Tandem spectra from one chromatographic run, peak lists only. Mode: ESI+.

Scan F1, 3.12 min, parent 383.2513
# m/z  RA
301.1405  49
323.2259  999
341.2361  338
359.2477  36
383.2528  192

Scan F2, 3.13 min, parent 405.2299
# m/z  RA
59.0620  5
133.0839  8
253.2541  8
323.2250  409
341.2370  131
345.2174  53
345.2928  8
345.9657  6
359.2473  10
363.2181  11
364.2479  28
382.2607  11
387.3421  16
405.2282  999

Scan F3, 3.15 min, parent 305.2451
# m/z  RA
114.0612  62
137.0944  11
288.0173  33
305.2479  999

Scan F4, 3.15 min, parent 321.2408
# m/z  RA
57.0745  7
137.1340  17
149.0215  15
177.0521  13
201.0439  13
201.0579  13
303.9044  33
321.2402  999

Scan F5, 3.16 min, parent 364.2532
# m/z  RA
97.1016  10
254.2548  14
255.2572  34
273.2684  12
323.1679  12
323.2258  999
327.2898  16
329.2964  182
341.2369  303
341.2586  12
347.3060  86
359.2501  34
364.2543  40

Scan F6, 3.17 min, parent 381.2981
# m/z  RA
95.0854  19
293.2486  12
321.2073  35
321.2727  15
323.2247  304
324.0404  20
331.3034  25
341.2382  89
349.2716  28
349.3119  26
357.2230  10
359.2504  10
363.3263  50
381.2973  999

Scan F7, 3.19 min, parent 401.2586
# m/z  RA
123.0399  38
311.2953  178
312.2959  999
323.2249  140
338.3455  42
341.0954  189
341.2436  84
353.3111  64
365.3110  65
383.2477  89
383.3258  89
401.2580  211

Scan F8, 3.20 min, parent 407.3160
# m/z  RA
81.0709  7
111.0086  8
122.9474  12
125.0700  12
155.0092  7
325.2252  15
343.2397  15
407.3133  999

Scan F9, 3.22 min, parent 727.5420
# m/z  RA
309.2098  118
323.2252  26
327.2209  40
383.2476  46
443.2683  168
607.4982  23
667.5201  999
685.5307  16
727.5403  65

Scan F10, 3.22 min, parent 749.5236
# m/z  RA
309.2079  48
391.2144  37
405.2295  43
423.2344  17
437.2548  41
465.2494  268
615.4632  179
629.4813  353
647.4910  36
667.5306  35
689.3617  19
689.4982  999
707.4977  134
749.5204  759

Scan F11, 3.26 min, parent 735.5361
# m/z  RA
184.0737  55
367.2829  55
409.2489  20
429.2494  18
429.2742  14
429.2928  18
451.2646  19
674.5332  6
675.4884  11
675.5209  71
733.1799  12
735.5352  999

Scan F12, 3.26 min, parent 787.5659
# m/z  RA
309.2111  151
327.2225  45
383.2478  69
401.2611  83
443.2689  999
443.3206  39
481.3219  46
635.4944  64
653.5079  131
667.5223  72
695.5172  43
727.4576  81
727.5428  340
787.5612  751

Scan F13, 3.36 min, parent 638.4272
# m/z  RA
59.0617  83
165.0303  150
297.1241  85
337.0243  117
353.1892  360
354.1913  387
393.0868  139
394.0900  92
526.1853  102
526.2198  225
581.2783  159
582.2488  347
582.2828  999
638.4293  450

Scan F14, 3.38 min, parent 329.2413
# m/z  RA
91.0527  6
98.9848  234
149.0208  28
174.9930  122
176.9870  55
250.9966  31
252.9943  90
255.1188  13
268.2660  13
284.2970  14
329.2432  999

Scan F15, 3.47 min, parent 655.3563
# m/z  RA
354.1922  15
393.0868  22
394.0887  22
470.1225  17
525.1799  10
526.1854  20
526.2217  13
581.2516  13
582.2457  33
582.2858  65
637.3105  43
637.3537  16
638.3104  999
638.3445  388

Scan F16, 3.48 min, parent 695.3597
# m/z  RA
59.0622  102
580.5425  16
637.3414  22
693.1085  5
695.3597  999

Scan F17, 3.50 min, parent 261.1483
# m/z  RA
54.9846  19
56.9686  20
98.9764  999
99.9787  151
139.9991  435
141.0042  208
158.9946  179
159.0329  179
159.9997  33
160.0366  114
201.0607  92

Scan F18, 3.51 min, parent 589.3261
# m/z  RA
59.0621  188
59.0724  24
323.1229  6
529.2116  33
571.4517  26
589.3291  999

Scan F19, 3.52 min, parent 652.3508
# m/z  RA
88.0801  52
88.1128  262
309.2894  28
592.2100  19
652.3550  999

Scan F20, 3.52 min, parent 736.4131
# m/z  RA
55.0605  9
88.1134  23
100.1119  120
100.1243  25
184.0726  34
413.2593  38
525.2193  57
551.2542  29
581.2767  60
607.3173  46
637.3055  63
637.3408  410
659.2847  159
736.4188  999

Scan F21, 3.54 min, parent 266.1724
# m/z  RA
59.0502  31
123.0431  11
149.0223  482
150.0256  655
164.9510  26
182.9645  68
192.9587  63
205.0852  29
206.0882  65
249.1701  24
266.1728  999

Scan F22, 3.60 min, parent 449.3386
# m/z  RA
59.0614  999
389.3026  45
431.3655  47
431.3860  47

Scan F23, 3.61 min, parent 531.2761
# m/z  RA
117.0688  10
119.0850  606
133.0639  169
231.1009  11
235.1495  54
237.1619  12
243.1005  44
263.1267  26
307.1155  59
351.2572  13
397.2004  89
411.1816  42
471.1927  49
531.2748  999

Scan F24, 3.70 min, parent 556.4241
# m/z  RA
133.0631  80
133.0873  17
177.0901  512
177.1115  19
269.0992  31
371.2068  104
414.2625  14
482.2008  19
496.2372  141
498.2335  20
514.2435  36
521.3878  28
554.6363  12
556.4222  999

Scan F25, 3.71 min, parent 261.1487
# m/z  RA
98.9745  999
99.9769  235
107.0484  122
116.9866  64
140.0004  430
141.0035  280
158.0116  111
158.9972  408
159.0305  345
160.0065  223
160.0355  205
160.0419  112
200.9688  125
261.1513  469

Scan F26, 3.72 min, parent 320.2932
# m/z  RA
113.0597  8
200.9705  135
218.0669  22
226.2558  22
261.0301  12
285.1813  25
320.2944  999

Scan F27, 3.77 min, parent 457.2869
# m/z  RA
149.0232  61
173.0415  60
285.1671  61
289.0992  77
323.2253  421
337.2405  464
341.2358  146
345.1624  217
355.2505  106
373.2614  32
397.2925  483
401.2241  684
415.3068  61
457.2856  999

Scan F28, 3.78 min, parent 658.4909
# m/z  RA
89.0621  5
133.0644  26
133.0830  8
177.0899  338
221.1145  5
309.1661  7
459.2579  63
658.4893  999

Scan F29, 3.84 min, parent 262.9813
# m/z  RA
82.9986  135
101.0075  291
104.9920  671
132.1379  87
142.9752  70
143.0176  153
143.0547  356
161.0645  138
162.0019  124
180.9797  99
203.0756  91
203.1119  313
245.2296  122
262.9818  999

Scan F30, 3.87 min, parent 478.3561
# m/z  RA
88.0758  293
88.1123  999
149.0242  10
391.2867  13
478.3536  326

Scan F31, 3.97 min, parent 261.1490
# m/z  RA
98.9756  999
99.9792  212
99.9885  80
117.9927  86
140.0030  141
141.0018  173
158.9930  50
159.0345  251
159.9069  101
159.9982  151
160.0358  185
178.9654  71
200.0587  75
201.0620  188

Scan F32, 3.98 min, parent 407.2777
# m/z  RA
133.0987  14
157.0977  16
264.9956  13
268.9330  7
363.2887  80
389.3503  33
389.3768  41
407.2765  999

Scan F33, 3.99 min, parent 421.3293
# m/z  RA
198.9633  30
256.9648  45
257.0009  72
275.0117  38
301.8806  15
314.0027  20
326.0420  23
338.9660  119
360.8868  17
361.0430  28
361.3172  34
389.3420  28
403.3598  36
421.3292  999

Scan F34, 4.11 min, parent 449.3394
# m/z  RA
59.0622  999
121.0284  28
149.0226  410
361.3060  27
431.3976  19
449.3375  573

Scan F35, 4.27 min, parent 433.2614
# m/z  RA
69.0705  27
85.1028  29
93.0632  23
119.0848  29
223.0613  48
299.2903  41
300.2872  46
313.0006  28
351.2534  100
373.1980  46
415.3399  81
415.3529  49
416.2100  71
433.2607  999

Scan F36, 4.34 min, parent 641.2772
# m/z  RA
220.1805  8
250.1897  5
301.1419  13
521.3845  6
555.2617  12
581.2731  6
596.3358  13
596.4668  8
601.7971  8
624.4746  25
624.5222  5
639.2412  11
641.2772  999

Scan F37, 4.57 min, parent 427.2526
# m/z  RA
164.9837  143
178.9995  231
180.9804  51
194.9947  95
197.0114  32
247.0620  99
261.0772  57
262.9802  33
263.0578  19
265.0711  21
345.1324  26
409.3642  19
410.3942  61
427.2516  999

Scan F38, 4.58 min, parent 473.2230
# m/z  RA
117.0085  14
147.0193  116
147.1156  48
165.0297  48
210.9909  28
229.0013  39
249.0663  18
305.0341  42
305.1309  27
361.0948  98
361.1921  74
417.1583  999
417.2556  44
473.2222  426

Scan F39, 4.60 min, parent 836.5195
# m/z  RA
163.1100  7
184.0706  30
219.1747  11
594.2591  11
608.3302  11
618.3485  16
653.4585  13
763.4329  15
777.4534  25
818.5685  31
818.5965  16
819.4921  13
826.5006  37
836.5198  999

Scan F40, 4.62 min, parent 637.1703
# m/z  RA
164.9518  28
182.9623  17
192.9583  29
315.0571  28
328.9780  28
417.0793  44
479.0777  85
517.1354  15
525.1810  23
581.1066  999
581.2446  105
620.2996  37
621.3134  58
637.1707  725

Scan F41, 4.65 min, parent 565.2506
# m/z  RA
57.0712  15
159.0787  21
215.1417  40
223.0508  140
241.0604  23
271.2057  83
279.1135  87
297.1246  21
335.1762  102
377.0875  19
397.0611  36
453.1248  134
509.1862  442
565.2471  999

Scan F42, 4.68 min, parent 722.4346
# m/z  RA
100.1120  19
101.1152  8
102.0906  9
102.1276  276
271.2036  8
335.1758  10
433.1513  11
453.1194  11
509.1848  46
565.2468  34
621.3108  521
622.3142  9
623.3157  9
722.4286  999

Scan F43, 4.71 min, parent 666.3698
# m/z  RA
223.0510  18
271.2054  16
279.1137  21
335.1767  25
433.1537  26
453.1223  30
509.1854  131
565.2493  105
621.3118  999
666.3701  970

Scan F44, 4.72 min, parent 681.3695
# m/z  RA
215.1431  54
223.0520  99
241.1948  29
271.2062  140
279.1151  154
335.1780  224
397.0611  42
453.1240  214
509.1864  575
565.2491  661
619.3143  30
621.3113  999
622.3407  30
681.3732  50

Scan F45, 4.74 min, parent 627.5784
# m/z  RA
224.0533  55
281.1234  70
336.1817  57
359.1934  75
453.1314  62
454.1311  120
455.1292  179
509.1845  52
510.1871  229
511.1939  412
565.4379  59
566.2515  127
567.2540  999
568.2537  70

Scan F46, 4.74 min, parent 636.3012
# m/z  RA
219.1717  87
243.1763  46
618.8570  146
619.2938  438
621.2995  658
636.3002  999

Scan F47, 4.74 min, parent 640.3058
# m/z  RA
223.0523  32
272.2094  27
279.1154  26
280.1184  36
336.1812  48
337.1842  37
454.1273  44
455.1296  67
510.1902  161
511.1930  283
566.2521  74
567.2552  273
622.3149  62
623.3173  999

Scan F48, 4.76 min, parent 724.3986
# m/z  RA
102.1281  114
103.1314  38
510.1870  37
511.1896  43
566.2480  23
567.2522  30
621.3137  43
622.3149  182
623.3171  533
627.1681  19
643.2919  72
667.2032  50
683.2321  999
684.2352  28

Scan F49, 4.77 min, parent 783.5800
# m/z  RA
184.0732  176
185.0764  30
186.0813  7
643.2902  25
719.2772  34
721.2725  10
723.2720  145
724.2768  31
737.2881  6
741.2753  27
765.5641  57
766.5028  7
783.5715  999

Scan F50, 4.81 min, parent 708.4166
# m/z  RA
88.0763  76
88.1132  459
453.1237  5
509.1862  17
565.2482  13
621.3111  125
706.1309  23
708.4063  999

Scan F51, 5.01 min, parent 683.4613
# m/z  RA
59.0622  72
455.1240  14
509.1784  11
510.1901  31
511.1942  54
537.2453  9
563.3002  12
566.2509  22
567.2552  84
622.3145  74
623.2587  13
623.3177  405
643.2930  140
683.4648  999

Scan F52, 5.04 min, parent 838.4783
# m/z  RA
184.0724  38
620.3176  5
820.5854  112
838.4795  999

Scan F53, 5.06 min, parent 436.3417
# m/z  RA
113.1311  52
149.0229  686
167.0333  152
261.1445  42
279.1568  92
354.9145  66
363.1738  110
363.2033  50
376.2544  34
377.1310  34
391.2878  407
404.3593  52
419.3236  119
436.3465  999

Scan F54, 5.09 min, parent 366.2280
# m/z  RA
88.0756  248
88.1124  999
279.0951  20
284.2925  94
366.2253  71

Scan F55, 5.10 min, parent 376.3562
# m/z  RA
88.1099  22
98.9740  23
214.9567  16
256.9635  624
257.0063  21
261.0471  9
274.9765  216
292.9892  24
298.8933  57
316.8541  14
316.9032  17
317.0224  14
359.3132  15
376.3539  999

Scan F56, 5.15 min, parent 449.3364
# m/z  RA
59.0620  999
88.0764  34
95.0875  18
109.0983  19
121.0990  49
123.1177  50
151.1454  22
165.0899  35
298.2797  78
363.2584  34
403.3482  36
431.3951  187
431.4338  75
449.3365  858

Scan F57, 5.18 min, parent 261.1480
# m/z  RA
98.9742  999
99.9766  271
140.0023  505
141.0043  179
158.9979  342
159.0315  462
160.0354  382
200.0247  85
201.0580  171
202.1080  86

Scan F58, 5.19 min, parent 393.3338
# m/z  RA
71.0849  11
149.0222  202
150.0264  133
151.0273  67
167.0316  30
168.0357  12
169.0393  14
184.0724  16
280.1617  16
375.3784  18
393.3332  999

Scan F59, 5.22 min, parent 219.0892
# m/z  RA
54.9868  31
98.9751  999
105.0673  36
116.9847  60
119.0848  43
121.1009  47
131.0856  31
133.1013  71
158.9968  30
159.0325  287
161.1323  40
177.0424  79
187.1167  29
203.1425  313

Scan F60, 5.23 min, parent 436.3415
# m/z  RA
71.0849  19
113.1305  16
133.0849  34
149.0222  523
167.0359  19
260.1454  96
279.1577  75
363.1750  113
377.1310  116
391.2876  187
419.2298  61
436.3455  999

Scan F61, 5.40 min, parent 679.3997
# m/z  RA
59.0633  97
184.0749  22
185.0795  7
621.3502  84
679.4020  999

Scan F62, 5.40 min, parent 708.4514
# m/z  RA
88.0764  9
88.1128  125
184.0744  18
415.1940  10
494.4889  12
500.4775  16
501.4910  24
524.4996  64
525.5059  186
621.3504  191
648.4945  43
649.4993  372
706.3013  17
708.4527  999

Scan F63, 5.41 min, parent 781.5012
# m/z  RA
184.0709  9
540.4747  140
598.4945  10
664.4680  257
722.4824  17
723.5419  741
724.5367  12
726.5503  9
779.0580  14
781.5027  999

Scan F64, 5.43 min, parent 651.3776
# m/z  RA
107.0481  52
131.0866  31
159.0804  161
175.0147  42
215.1407  135
231.0753  61
251.1044  61
253.1212  137
271.2084  37
309.1836  56
365.2449  29
539.2565  170
595.3171  381
651.3843  999

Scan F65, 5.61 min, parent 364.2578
# m/z  RA
57.0762  28
81.0685  11
88.1087  12
118.9188  40
151.0923  15
162.9457  178
184.0815  67
240.0323  29
250.2494  127
251.2524  59
282.9797  21
355.2498  221
364.2550  999

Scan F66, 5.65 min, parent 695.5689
# m/z  RA
86.0952  8
327.0791  6
383.1397  16
439.2001  11
482.4981  28
488.4780  14
506.4898  10
512.5020  209
530.5167  9
610.3246  20
636.4952  387
678.5466  11
693.3019  9
695.5693  999

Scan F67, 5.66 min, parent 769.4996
# m/z  RA
146.9839  17
184.0734  221
185.0768  28
219.1749  20
220.1777  20
528.4787  106
586.5009  49
586.5203  190
652.4343  26
652.4716  404
653.4799  52
710.5098  174
711.5410  776
769.5051  999

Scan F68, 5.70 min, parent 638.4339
# m/z  RA
88.0755  28
88.1118  262
215.1445  21
223.0520  32
279.1144  34
335.1778  41
453.1212  74
495.2611  25
509.1857  186
551.3210  19
565.2486  159
582.2600  14
621.3130  734
638.4351  999

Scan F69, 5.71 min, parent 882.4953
# m/z  RA
219.1734  26
317.1437  16
446.1603  103
464.1760  7
664.3290  105
682.3395  8
762.2877  6
780.3082  7
822.2443  17
822.2611  6
822.3593  8
822.4885  12
864.6370  9
882.4966  999

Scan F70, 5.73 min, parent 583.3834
# m/z  RA
203.1435  10
219.1728  999
237.0779  166
238.0808  136
534.1476  83
583.3866  789

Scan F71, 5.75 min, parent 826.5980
# m/z  RA
184.0725  285
643.4679  27
767.4606  22
808.5144  15
808.5870  999
826.5970  832

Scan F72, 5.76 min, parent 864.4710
# m/z  RA
184.0722  45
667.5289  15
681.4858  23
779.5374  16
791.5146  20
804.4870  25
804.5237  17
805.4803  313
805.5461  34
806.5112  553
829.6967  17
846.6045  175
846.6346  14
864.4660  999

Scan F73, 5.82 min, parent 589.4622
# m/z  RA
59.0626  114
501.4622  5
527.5081  5
529.2742  5
531.4050  10
554.4526  7
571.5046  24
587.5632  5
589.4653  999

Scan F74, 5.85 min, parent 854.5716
# m/z  RA
184.0729  242
671.4943  13
795.4891  13
836.6176  280
854.5715  999

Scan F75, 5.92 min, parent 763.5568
# m/z  RA
184.0721  221
444.2217  73
542.4885  122
666.4788  273
667.4916  97
704.0043  110
704.4985  67
705.5817  56
725.5574  513
726.5623  145
733.5386  296
734.0395  238
742.4609  74
763.5471  999

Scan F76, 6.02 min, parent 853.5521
# m/z  RA
184.0727  255
185.0760  36
669.4873  32
670.4893  218
670.6076  14
782.5731  16
793.4797  20
793.5342  17
794.4838  156
794.5975  19
823.5335  28
835.6060  793
850.8716  15
853.5569  999

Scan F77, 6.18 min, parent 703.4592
# m/z  RA
124.9992  20
184.0729  999
685.5660  27
701.3135  12
703.4562  336

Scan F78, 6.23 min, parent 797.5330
# m/z  RA
184.0730  125
185.0751  53
186.0750  25
516.5086  33
554.7019  17
556.5077  790
614.5219  18
646.4888  18
680.5003  533
739.5738  635
766.5421  30
767.5344  22
768.0293  25
797.5341  999

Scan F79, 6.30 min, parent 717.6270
# m/z  RA
86.0973  31
124.9997  72
166.0624  10
184.0729  999
184.9582  10
516.5141  10
699.5817  107
715.2835  56

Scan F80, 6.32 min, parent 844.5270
# m/z  RA
86.0974  23
184.0730  257
437.2067  15
518.3202  54
581.5430  18
623.4996  22
661.4650  26
773.5889  36
785.4557  188
785.5314  15
804.5551  37
806.5448  21
806.5671  39
844.5312  999

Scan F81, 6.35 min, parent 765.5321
# m/z  RA
184.0731  238
185.0763  39
340.2832  11
341.2884  13
576.5087  20
579.5355  154
580.5385  999
582.5164  16
624.5077  139
706.5046  15

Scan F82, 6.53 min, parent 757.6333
# m/z  RA
124.9995  17
184.0727  999
185.0757  31
579.5355  13
698.4811  16
756.1283  44

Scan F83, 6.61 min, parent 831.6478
# m/z  RA
146.9811  48
626.5240  81
647.5032  136
648.5060  919
771.4967  78
772.4990  999
828.8926  45
831.6558  262

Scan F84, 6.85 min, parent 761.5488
# m/z  RA
86.0971  26
124.9995  62
184.0728  999
185.0753  430
496.3412  16
497.3447  22
578.5237  14
759.1378  98

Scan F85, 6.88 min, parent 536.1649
# m/z  RA
147.0649  132
149.0430  59
221.0837  61
223.0643  38
265.0188  43
281.0512  999
299.0615  200
326.9654  167
341.0178  111
344.9744  45
415.0372  262
503.1090  380
519.1405  284
536.1659  962

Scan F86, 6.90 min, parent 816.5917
# m/z  RA
184.0732  98
185.0757  11
464.3360  15
478.3308  24
504.3477  25
506.3604  23
550.3306  22
577.5176  13
611.5441  18
633.5252  51
757.5175  164
798.6619  11
810.5930  28
816.5848  999

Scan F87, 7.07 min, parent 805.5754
# m/z  RA
184.0727  61
185.0765  12
502.3283  93
503.3306  11
504.3426  21
506.3618  82
507.3676  12
603.5350  45
663.4358  41
663.9405  20
746.5248  29
765.4761  12
803.0048  13
805.5767  999

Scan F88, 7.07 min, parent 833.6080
# m/z  RA
146.9812  59
184.0719  40
628.5379  84
649.5192  138
650.5210  957
773.5095  90
774.5140  999
808.5859  76

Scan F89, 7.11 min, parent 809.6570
# m/z  RA
146.9809  118
184.0728  638
604.5399  181
625.5181  108
626.5215  726
749.5120  85
750.5153  999
806.9828  37

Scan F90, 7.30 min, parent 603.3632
# m/z  RA
137.1299  180
262.2558  124
279.1176  999
287.2440  260
335.1754  703
525.8931  528
571.5183  551
585.5838  372

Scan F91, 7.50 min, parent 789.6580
# m/z  RA
86.0972  19
124.9996  51
184.0729  999
185.0756  378
525.3759  20
787.0753  95

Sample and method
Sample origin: Ovis aries
Treatment: gestational BPA
Dose: low
Material: plasma
Data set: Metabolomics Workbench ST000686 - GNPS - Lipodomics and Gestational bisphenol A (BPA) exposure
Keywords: Metabolomics Workbench, ST000686, MS analysis
MassIVE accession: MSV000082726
